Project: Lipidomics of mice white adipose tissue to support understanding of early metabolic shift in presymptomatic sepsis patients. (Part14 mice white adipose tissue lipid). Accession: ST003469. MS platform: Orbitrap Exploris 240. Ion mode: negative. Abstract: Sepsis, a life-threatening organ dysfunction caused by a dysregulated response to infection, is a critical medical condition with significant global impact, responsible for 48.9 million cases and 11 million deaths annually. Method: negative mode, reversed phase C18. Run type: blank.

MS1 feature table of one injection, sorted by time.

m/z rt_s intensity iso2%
634.818 1292 2.3e4 -
803.195 1292 3.7e4 -
333.895 1292 2.5e4 -
373.904 1292 2.4e4 -
630.805 1292 2.4e4 -
744.140 1292 2.3e4 -
624.790 1292 2.3e4 -
790.722 1294 2.8e4 -
506.851 1296 3.2e4 -
852.696 1296 2.4e4 -
892.732 1296 2.6e4 -
573.790 1296 2.5e4 -
650.747 1296 2.3e4 -
817.731 1297 3.2e4 -
293.179 1297 2.4e4 -
972.692 1298 2.4e4 -
297.047 1298 2.6e4 -
514.772 1298 2.4e4 -
596.010 1299 2.9e4 -
379.935 1299 2.5e4 -
257.913 1299 2.4e4 -
660.765 1300 3.3e4 -
960.720 1300 2.8e4 -
515.851 1300 2.4e4 -
312.903 1300 2.4e4 -
842.734 1300 2.4e4 -
384.874 1301 2.5e4 -
526.825 1301 2.4e4 -
752.751 1302 3.0e4 -
384.814 1302 2.9e4 -
758.766 1302 2.4e4 -
846.735 1302 2.4e4 -
306.909 1303 2.7e4 -
587.837 1303 2.3e4 -
892.732 1304 2.4e4 -
284.890 1304 2.4e4 -
535.822 1305 2.3e4 -
755.761 1305 2.3e4 -
206.960 1306 2.3e4 -
394.831 1306 3.1e4 -
654.746 1306 2.8e4 -
324.943 1307 2.3e4 -
498.848 1308 2.9e4 -
748.743 1308 3.0e4 -
396.867 1308 2.5e4 -
258.952 1310 2.5e4 -
671.797 1310 2.6e4 -
494.106 1310 2.4e4 -
703.747 1311 4.2e4 -
515.850 1313 2.9e4 -
596.010 1313 2.8e4 -
503.066 1313 2.6e4 -
892.734 1314 2.6e4 -
852.691 1315 2.5e4 -
790.722 1316 2.9e4 -
